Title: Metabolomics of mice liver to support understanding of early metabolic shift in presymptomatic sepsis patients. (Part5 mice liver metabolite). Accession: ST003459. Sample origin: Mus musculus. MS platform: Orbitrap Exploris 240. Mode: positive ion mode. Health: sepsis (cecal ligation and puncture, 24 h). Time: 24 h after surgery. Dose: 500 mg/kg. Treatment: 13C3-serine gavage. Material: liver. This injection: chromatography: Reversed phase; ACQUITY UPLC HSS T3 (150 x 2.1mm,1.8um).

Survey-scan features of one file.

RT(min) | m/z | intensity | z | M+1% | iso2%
6.51 | 618.085 | 9.4e4 | - | - | -
6.51 | 179.128 | 8.9e4 | - | - | -
6.52 | 295.165 | 7.1e5 | - | - | -
6.52 | 787.955 | 5.3e5 | 2 | 81 | -
6.52 | 675.881 | 2.8e5 | 2 | 78 | -
6.52 | 586.831 | 2.8e5 | 2 | 66 | -
6.52 | 617.584 | 2.6e5 | - | - | -
6.52 | 782.146 | 2.3e5 | 2 | 68 | -
6.52 | 829.011 | 2.0e5 | - | - | -
6.52 | 727.099 | 1.8e5 | - | - | -
6.52 | 414.249 | 1.7e5 | - | - | -
6.52 | 317.147 | 1.5e5 | - | - | -
6.52 | 249.157 | 1.0e5 | - | - | -
6.53 | 546.314 | 9.0e5 | - | - | -
6.53 | 287.137 | 8.7e5 | - | - | -
6.53 | 526.961 | 7.0e5 | 3 | 69 | -
6.53 | 174.149 | 6.1e5 | - | - | -
6.53 | 387.260 | 5.7e5 | - | - | -
6.53 | 424.753 | 4.9e5 | - | - | -
6.53 | 446.260 | 4.7e5 | - | - | -
6.53 | 166.086 | 3.5e5 | - | - | -
6.53 | 533.348 | 3.1e5 | - | - | -
6.53 | 72.081 | 2.3e5 | - | - | -
6.53 | 867.925 | 2.1e5 | 2 | 125 | -
6.53 | 636.690 | 1.9e5 | 3 | 82 | -
6.53 | 409.242 | 1.5e5 | - | - | -
6.53 | 666.391 | 1.5e5 | - | - | -
6.53 | 563.301 | 1.4e5 | - | - | -
6.53 | 497.620 | 1.4e5 | - | - | -
6.53 | 725.909 | 1.3e5 | - | - | -
6.53 | 603.336 | 1.1e5 | - | - | -
6.54 | 578.953 | 1.1e6 | 3 | 99 | -
6.54 | 565.856 | 5.9e5 | 2 | 75 | -
6.54 | 386.719 | 4.8e5 | - | - | -
6.54 | 297.127 | 4.3e5 | - | - | -
6.54 | 673.358 | 3.8e5 | 2 | 74 | -
6.54 | 638.136 | 2.8e5 | - | - | -
6.54 | 485.279 | 2.5e5 | - | - | -
6.54 | 712.393 | 2.4e5 | - | - | -
6.54 | 484.275 | 2.4e5 | 3 | 79 | -
6.54 | 382.245 | 2.2e5 | - | - | -
6.54 | 366.202 | 2.2e5 | - | - | -
6.54 | 850.512 | 2.0e5 | 3 | 104 | -
6.54 | 788.414 | 1.6e5 | - | - | -
6.54 | 414.188 | 1.6e5 | - | - | -
6.54 | 501.246 | 1.5e5 | - | - | -
6.54 | 869.479 | 1.3e5 | - | - | -
6.54 | 682.379 | 1.2e5 | - | - | -
6.54 | 667.346 | 9.8e4 | - | - | -
6.54 | 90.055 | 9.1e4 | - | - | -
6.54 | 498.286 | 8.4e4 | - | - | -
6.55 | 624.843 | 8.5e5 | 2 | 80 | -
6.55 | 274.176 | 3.6e5 | - | - | -
6.55 | 421.212 | 3.5e5 | - | - | -
6.55 | 665.349 | 3.5e5 | - | - | -
6.55 | 372.202 | 3.3e5 | - | - | -
6.55 | 702.373 | 3.2e5 | 2 | 69 | -
6.55 | 601.287 | 3.0e5 | 2 | 62 | -
6.55 | 463.759 | 2.4e5 | - | - | -
6.55 | 636.825 | 2.0e5 | - | - | -
6.55 | 665.685 | 2.0e5 | - | - | -
6.55 | 682.888 | 1.8e5 | 2 | 84 | -
6.55 | 565.797 | 1.6e5 | 2 | 101 | -
6.55 | 418.265 | 1.6e5 | - | - | -
6.55 | 705.385 | 1.2e5 | - | - | -
6.55 | 99.044 | 1.2e5 | - | - | -
6.55 | 670.341 | 1.0e5 | - | - | -
6.57 | 478.272 | 1.0e6 | 2 | 45 | -
6.57 | 782.933 | 8.3e5 | 2 | 95 | -
6.57 | 485.327 | 6.5e5 | - | - | -
6.57 | 553.014 | 6.1e5 | 3 | 87 | -
6.57 | 503.325 | 3.7e5 | - | - | -
6.57 | 647.362 | 3.6e5 | - | - | -
6.57 | 345.213 | 3.5e5 | - | - | -
6.57 | 252.166 | 3.0e5 | - | - | -
6.57 | 364.227 | 2.6e5 | - | - | -
6.57 | 739.049 | 2.6e5 | 3 | 83 | -
6.57 | 690.131 | 2.5e5 | - | - | -
6.57 | 637.719 | 2.4e5 | 3 | 104 | -
6.57 | 690.382 | 1.9e5 | - | - | -
6.57 | 688.401 | 1.3e5 | - | - | -
6.57 | 564.333 | 9.6e4 | - | - | -
6.58 | 578.359 | 9.1e5 | 2 | 60 | -
6.58 | 781.403 | 7.1e5 | 2 | 98 | -
6.58 | 598.357 | 4.3e5 | - | - | -
6.58 | 332.218 | 3.6e5 | - | - | -
6.58 | 489.773 | 2.1e5 | - | - | -
6.58 | 669.339 | 1.0e5 | - | - | -
6.59 | 874.831 | 9.5e5 | - | - | -
6.59 | 329.150 | 8.2e5 | - | - | -
6.59 | 875.032 | 6.7e5 | - | - | -
6.59 | 243.170 | 6.5e5 | - | - | -
6.59 | 874.630 | 5.8e5 | 1 | 47 | -
6.59 | 875.232 | 4.8e5 | - | - | -
6.59 | 875.432 | 4.5e5 | - | - | -
6.59 | 260.160 | 4.4e5 | - | - | -
6.59 | 698.039 | 4.0e5 | - | - | -
6.59 | 282.142 | 4.0e5 | - | - | -
6.59 | 874.430 | 3.8e5 | - | - | -
6.59 | 509.201 | 3.8e5 | - | - | -
6.59 | 516.315 | 2.5e5 | - | - | -
6.59 | 728.860 | 2.5e5 | 1 | 61 | -
6.59 | 223.154 | 2.1e5 | - | - | -
6.59 | 879.226 | 1.4e5 | - | - | -
6.60 | 267.168 | 1.1e6 | - | - | -
6.60 | 472.325 | 9.5e5 | 1 | 23 | -
6.60 | 729.194 | 7.2e5 | 3 | 70 | -
6.60 | 86.096 | 6.1e5 | - | - | -
6.60 | 558.832 | 6.0e5 | - | - | -
6.60 | 846.467 | 5.5e5 | 2 | 93 | -
6.60 | 603.849 | 5.0e5 | 2 | 66 | -
6.60 | 729.026 | 4.5e5 | 3 | 104 | -
6.60 | 612.041 | 4.4e5 | 3 | 94 | -
6.60 | 371.235 | 3.8e5 | - | - | -
6.60 | 689.030 | 2.4e5 | - | - | -
6.60 | 732.858 | 2.0e5 | - | - | -
6.60 | 651.706 | 1.7e5 | - | - | -
6.60 | 500.764 | 1.2e5 | - | - | -
6.60 | 158.096 | 9.7e4 | - | - | -
6.61 | 574.319 | 9.0e5 | 2 | 53 | -
6.61 | 524.003 | 8.2e5 | 3 | 95 | -
6.61 | 274.176 | 7.8e5 | - | - | -
6.61 | 511.793 | 6.6e5 | 2 | 59 | -
6.61 | 302.207 | 5.8e5 | - | - | -
6.61 | 336.192 | 5.5e5 | - | - | -
6.61 | 490.287 | 4.4e5 | - | - | -
6.61 | 331.989 | 4.0e5 | 3 | 63 | -
6.61 | 358.174 | 3.9e5 | - | - | -
6.61 | 637.077 | 3.3e5 | - | - | -
6.61 | 877.635 | 3.3e5 | - | - | -
6.61 | 324.189 | 3.2e5 | - | - | -
6.61 | 877.834 | 2.9e5 | - | - | -
6.61 | 296.158 | 2.8e5 | - | - | -
6.61 | 877.434 | 2.4e5 | - | - | -
6.61 | 256.166 | 2.3e5 | - | - | -
6.61 | 731.363 | 2.1e5 | 3 | 90 | -
6.61 | 171.113 | 2.0e5 | - | - | -
6.61 | 546.270 | 1.9e5 | - | - | -
6.61 | 346.234 | 1.5e5 | - | - | -
6.61 | 797.000 | 1.4e5 | - | - | -
6.61 | 547.280 | 1.1e5 | - | - | -
6.62 | 373.281 | 8.7e5 | - | - | -
6.62 | 368.161 | 5.4e5 | - | - | -
6.62 | 449.441 | 4.6e5 | - | - | -
6.62 | 497.793 | 4.2e5 | 2 | 56 | -
6.62 | 848.765 | 3.7e5 | 3 | 129 | -
6.62 | 716.895 | 3.4e5 | 2 | 82 | -
6.62 | 225.160 | 2.8e5 | - | - | -
6.62 | 617.814 | 2.6e5 | 2 | 83 | -
6.62 | 187.096 | 2.4e5 | - | - | -
6.62 | 171.101 | 2.2e5 | - | - | -
6.62 | 510.783 | 2.1e5 | - | - | -
6.62 | 587.004 | 1.9e5 | - | - | -
6.62 | 727.329 | 1.7e5 | - | - | -
6.62 | 497.480 | 1.6e5 | - | - | -
6.62 | 382.245 | 1.5e5 | - | - | -
6.62 | 517.314 | 1.1e5 | - | - | -
6.63 | 233.149 | 1.0e6 | - | - | -
6.63 | 518.801 | 9.1e5 | 2 | 59 | -
6.63 | 449.241 | 6.6e5 | - | - | -
6.63 | 449.040 | 5.9e5 | - | - | -
6.63 | 478.266 | 4.1e5 | 3 | 55 | -
6.63 | 255.131 | 4.0e5 | - | - | -
6.63 | 568.345 | 4.0e5 | 2 | 65 | -
6.63 | 580.069 | 3.9e5 | - | - | -
6.63 | 761.779 | 2.5e5 | - | - | -
6.63 | 772.757 | 2.5e5 | 3 | 142 | -
6.63 | 853.435 | 2.4e5 | 3 | 109 | -
6.63 | 640.580 | 2.3e5 | - | - | -
6.63 | 213.160 | 2.0e5 | - | - | -
6.63 | 806.898 | 1.9e5 | - | - | -
6.63 | 449.641 | 1.9e5 | - | - | -
6.63 | 755.387 | 1.6e5 | - | - | -
6.63 | 749.402 | 9.7e4 | - | - | -
6.64 | 657.675 | 6.0e5 | 3 | 108 | -
6.64 | 474.287 | 4.8e5 | 2 | 51 | -
6.64 | 527.355 | 3.4e5 | - | - | -
6.64 | 831.416 | 3.2e5 | - | - | -
6.64 | 453.756 | 2.5e5 | - | - | -
6.64 | 831.217 | 2.5e5 | - | - | -
6.64 | 514.981 | 2.4e5 | - | - | -
6.64 | 831.818 | 2.0e5 | - | - | -
6.64 | 509.285 | 1.1e5 | - | - | -
6.65 | 377.146 | 8.4e5 | - | - | -
6.65 | 675.387 | 8.4e5 | 3 | 100 | -
6.65 | 596.328 | 6.6e5 | 2 | 45 | -
6.65 | 399.128 | 4.8e5 | - | - | -
6.65 | 336.138 | 4.5e5 | - | - | -
6.65 | 867.033 | 3.5e5 | 2 | 89 | -
6.65 | 608.297 | 2.9e5 | - | - | -
6.65 | 334.222 | 2.7e5 | - | - | -
6.65 | 262.165 | 2.5e5 | - | - | -
6.65 | 423.224 | 2.4e5 | - | - | -
6.65 | 699.403 | 2.3e5 | - | - | -
6.65 | 704.069 | 2.1e5 | - | - | -
6.65 | 612.647 | 1.9e5 | 3 | 83 | -
6.65 | 780.405 | 1.7e5 | - | - | -
6.65 | 723.380 | 1.2e5 | - | - | -
6.65 | 885.482 | 1.2e5 | - | - | -
6.65 | 350.206 | 1.0e5 | - | - | -
6.65 | 623.842 | 9.9e4 | - | - | -
6.67 | 328.223 | 9.9e5 | - | - | -
6.67 | 853.477 | 8.3e5 | 2 | 124 | -
6.67 | 559.801 | 7.6e5 | 2 | 66 | -
6.67 | 338.205 | 7.2e5 | - | - | -
6.67 | 646.885 | 5.8e5 | - | - | -
6.67 | 516.339 | 5.5e5 | - | - | -
6.67 | 318.202 | 4.1e5 | - | - | -
6.67 | 708.740 | 3.8e5 | 3 | 112 | -
6.67 | 665.024 | 3.2e5 | 3 | 112 | -
6.67 | 373.245 | 3.0e5 | - | - | -
6.67 | 598.657 | 2.9e5 | - | - | -
6.67 | 676.358 | 2.3e5 | - | - | -
6.67 | 705.370 | 2.1e5 | - | - | -
6.67 | 710.380 | 1.7e5 | - | - | -
6.67 | 899.472 | 1.4e5 | - | - | -
6.67 | 662.346 | 1.2e5 | - | - | -
6.67 | 395.226 | 1.2e5 | - | - | -
6.68 | 474.245 | 6.9e5 | - | - | -
6.68 | 577.280 | 5.8e5 | - | - | -
6.68 | 392.218 | 4.5e5 | - | - | -
6.68 | 534.312 | 3.5e5 | - | - | -
6.68 | 669.852 | 2.1e5 | 2 | 121 | -
6.68 | 143.107 | 2.1e5 | - | - | -
6.68 | 198.160 | 1.9e5 | - | - | -
6.68 | 771.904 | 1.7e5 | 2 | 87 | -
6.69 | 550.284 | 9.2e5 | 1 | 29 | -
6.69 | 86.096 | 8.5e5 | - | - | -
6.69 | 741.384 | 7.6e5 | 3 | 131 | -
6.69 | 828.960 | 5.1e5 | 2 | 51 | -
6.69 | 202.086 | 4.9e5 | - | - | -
6.69 | 564.803 | 4.0e5 | - | - | -
6.69 | 829.208 | 3.6e5 | - | - | -
6.69 | 564.553 | 3.4e5 | - | - | -
6.69 | 500.234 | 3.2e5 | - | - | -
6.69 | 199.180 | 2.5e5 | - | - | -
6.69 | 416.249 | 2.2e5 | - | - | -
6.69 | 829.711 | 1.6e5 | - | - | -
6.70 | 703.905 | 9.6e5 | 2 | 85 | -
6.70 | 360.212 | 8.4e5 | - | - | -
6.70 | 469.607 | 8.3e5 | 3 | 63 | -
6.70 | 811.745 | 7.6e5 | 3 | 102 | -
6.70 | 375.130 | 7.3e5 | - | - | -
6.70 | 226.081 | 7.0e5 | - | - | -
6.70 | 381.213 | 6.8e5 | - | - | -
6.70 | 621.321 | 6.7e5 | - | - | -
6.70 | 239.137 | 6.1e5 | - | - | -
6.70 | 146.118 | 6.0e5 | - | - | -
6.70 | 495.773 | 4.3e5 | - | - | -
6.70 | 289.116 | 4.0e5 | - | - | -
6.70 | 207.057 | 4.0e5 | - | - | -
6.70 | 784.071 | 3.8e5 | 3 | 92 | -
6.70 | 845.428 | 3.8e5 | 3 | 154 | -
6.70 | 397.112 | 3.6e5 | - | - | -
6.70 | 311.164 | 3.3e5 | - | - | -
6.70 | 609.311 | 3.0e5 | - | - | -
6.70 | 701.877 | 1.9e5 | - | - | -
6.70 | 199.126 | 1.7e5 | - | - | -
6.70 | 179.064 | 1.6e5 | - | - | -
6.71 | 297.127 | 1.0e6 | - | - | -
6.71 | 554.812 | 7.7e5 | 2 | 58 | -
6.71 | 643.356 | 7.2e5 | 2 | 77 | -
6.71 | 493.621 | 4.6e5 | 3 | 105 | -
6.71 | 429.271 | 4.0e5 | - | - | -
6.71 | 781.414 | 3.9e5 | - | - | -
6.71 | 681.842 | 3.7e5 | 2 | 61 | -
6.71 | 267.180 | 3.4e5 | - | - | -
6.71 | 804.414 | 3.4e5 | - | - | -
6.71 | 605.836 | 3.3e5 | - | - | -
6.71 | 481.296 | 3.0e5 | - | - | -
6.71 | 662.866 | 2.8e5 | 2 | 99 | -
6.71 | 740.431 | 2.7e5 | - | - | -
6.71 | 647.841 | 2.7e5 | - | - | -
6.71 | 201.123 | 2.5e5 | - | - | -
6.71 | 581.327 | 2.4e5 | - | - | -
6.71 | 412.210 | 2.3e5 | - | - | -
6.71 | 634.574 | 2.1e5 | - | - | -
6.71 | 596.039 | 1.5e5 | - | - | -
6.71 | 375.203 | 1.3e5 | - | - | -
6.72 | 257.150 | 7.0e5 | - | - | -
6.72 | 586.314 | 4.9e5 | 2 | 40 | -
6.72 | 275.160 | 4.7e5 | - | - | -
6.72 | 536.799 | 4.6e5 | - | - | -
6.72 | 559.344 | 4.5e5 | - | - | -
6.72 | 586.063 | 3.4e5 | - | - | -
6.72 | 670.916 | 2.4e5 | - | - | -
6.72 | 73.065 | 2.2e5 | - | - | -
6.72 | 165.091 | 1.6e5 | - | - | -
6.73 | 247.165 | 9.8e5 | - | - | -
6.73 | 275.113 | 6.1e5 | - | - | -
6.73 | 407.265 | 4.9e5 | - | - | -
6.73 | 730.404 | 3.1e5 | - | - | -
6.73 | 705.101 | 2.0e5 | - | - | -
6.73 | 595.373 | 1.8e5 | - | - | -
6.73 | 394.197 | 1.8e5 | - | - | -
6.73 | 393.756 | 1.6e5 | - | - | -
6.73 | 129.091 | 1.2e5 | - | - | -
6.73 | 83.086 | 1.0e5 | - | - | -
6.74 | 318.181 | 7.1e5 | - | - | -
6.74 | 703.611 | 6.0e5 | 2 | 66 | -
6.74 | 728.871 | 5.4e5 | 2 | 62 | -
6.74 | 357.215 | 4.9e5 | 2 | 38 | -
6.74 | 937.477 | 4.8e5 | 3 | 131 | -
6.74 | 186.149 | 4.6e5 | - | - | -
6.74 | 703.357 | 4.6e5 | 2 | 119 | -
6.74 | 306.191 | 3.2e5 | - | - | -
6.74 | 713.422 | 3.0e5 | - | - | -
6.74 | 728.622 | 3.0e5 | 2 | 131 | -
6.74 | 705.350 | 2.8e5 | - | - | -
6.74 | 971.493 | 2.8e5 | 3 | 103 | -
6.74 | 594.700 | 2.7e5 | - | - | -
6.74 | 696.874 | 2.6e5 | 2 | 73 | -
6.74 | 633.368 | 2.1e5 | 2 | 69 | -
6.74 | 610.326 | 2.1e5 | - | - | -
6.74 | 309.181 | 2.1e5 | - | - | -
6.74 | 730.739 | 2.0e5 | - | - | -
6.74 | 696.623 | 2.0e5 | 2 | 136 | -
6.74 | 524.829 | 2.0e5 | 2 | 56 | -
6.74 | 807.923 | 2.0e5 | - | - | -
6.74 | 797.438 | 1.4e5 | - | - | -
6.74 | 551.316 | 1.2e5 | - | - | -
6.74 | 646.536 | 1.2e5 | - | - | -
6.74 | 545.292 | 1.2e5 | - | - | -
6.74 | 117.055 | 1.1e5 | - | - | -
6.74 | 285.122 | 9.1e4 | - | - | -
6.75 | 518.291 | 8.9e5 | 2 | 53 | -
6.75 | 525.298 | 7.3e5 | 2 | 68 | -
6.75 | 881.461 | 6.1e5 | 2 | 103 | -
6.75 | 566.810 | 6.1e5 | 2 | 58 | -
6.75 | 593.667 | 5.9e5 | 3 | 100 | -
6.75 | 340.260 | 5.0e5 | - | - | -
6.75 | 764.916 | 4.6e5 | - | - | -
6.75 | 243.170 | 4.6e5 | - | - | -
6.75 | 755.896 | 4.6e5 | 2 | 93 | -
6.75 | 480.587 | 4.4e5 | 3 | 71 | -
6.75 | 588.310 | 4.1e5 | - | - | -
6.75 | 206.154 | 4.1e5 | - | - | -
6.75 | 310.150 | 3.0e5 | - | - | -
6.75 | 123.117 | 2.5e5 | - | - | -
6.75 | 656.041 | 2.4e5 | - | - | -
6.75 | 790.179 | 2.1e5 | - | - | -
6.75 | 764.668 | 2.1e5 | - | - | -
6.75 | 107.085 | 2.0e5 | - | - | -
6.75 | 786.847 | 2.0e5 | - | - | -
6.75 | 408.250 | 1.2e5 | - | - | -
6.75 | 169.122 | 1.0e5 | - | - | -
6.77 | 519.720 | 1.1e6 | 2 | 52 | -
6.77 | 566.351 | 9.8e5 | 2 | 69 | -
6.77 | 588.995 | 8.8e5 | 3 | 140 | -
6.77 | 273.121 | 5.8e5 | - | - | -
6.77 | 132.102 | 5.2e5 | - | - | -
6.77 | 180.102 | 4.5e5 | - | - | -
6.77 | 86.096 | 3.9e5 | - | - | -
6.77 | 765.420 | 1.9e5 | - | - | -
6.77 | 502.777 | 1.6e5 | - | - | -
6.77 | 166.086 | 1.2e5 | - | - | -
6.77 | 87.080 | 8.4e4 | - | - | -
6.78 | 281.150 | 9.4e5 | - | - | -
6.78 | 606.315 | 7.9e5 | 2 | 78 | -
6.78 | 301.152 | 7.0e5 | - | - | -
6.78 | 362.208 | 6.6e5 | - | - | -
6.78 | 660.886 | 5.1e5 | - | - | -
6.78 | 393.731 | 4.8e5 | - | - | -
6.78 | 634.682 | 4.6e5 | 3 | 88 | -
6.78 | 660.634 | 4.4e5 | 2 | 114 | -
6.78 | 193.143 | 4.2e5 | - | - | -
6.78 | 315.105 | 3.6e5 | - | - | -
6.78 | 783.099 | 3.5e5 | - | - | -
6.78 | 233.102 | 3.3e5 | - | - | -
6.78 | 583.030 | 3.2e5 | - | - | -
6.78 | 734.376 | 3.1e5 | - | - | -
6.78 | 800.429 | 3.0e5 | - | - | -
6.78 | 782.954 | 2.8e5 | - | - | -
6.78 | 782.811 | 2.5e5 | - | - | -
6.78 | 626.356 | 2.4e5 | - | - | -
6.78 | 692.814 | 2.3e5 | - | - | -
6.78 | 825.002 | 2.1e5 | - | - | -
6.78 | 117.091 | 2.1e5 | - | - | -
6.78 | 293.123 | 2.0e5 | - | - | -
6.78 | 822.440 | 1.6e5 | - | - | -
6.78 | 435.271 | 1.6e5 | - | - | -
6.78 | 699.379 | 1.3e5 | - | - | -
6.78 | 698.708 | 1.3e5 | - | - | -
6.79 | 530.330 | 5.7e5 | - | - | -
6.79 | 652.013 | 4.2e5 | - | - | -
6.79 | 472.782 | 3.4e5 | - | - | -
6.79 | 474.257 | 3.4e5 | - | - | -
6.79 | 913.445 | 2.2e5 | - | - | -
6.79 | 215.125 | 1.9e5 | - | - | -
6.79 | 737.362 | 1.9e5 | - | - | -
6.79 | 504.319 | 1.8e5 | - | - | -
6.79 | 676.358 | 1.5e5 | - | - | -
6.79 | 875.476 | 1.1e5 | - | - | -
6.80 | 768.427 | 3.1e5 | - | - | -
6.80 | 529.279 | 2.4e5 | - | - | -
6.80 | 764.410 | 2.2e5 | - | - | -
6.80 | 572.338 | 2.2e5 | - | - | -
6.80 | 573.315 | 2.1e5 | - | - | -
6.80 | 639.687 | 1.3e5 | - | - | -
6.80 | 101.060 | 1.1e5 | - | - | -
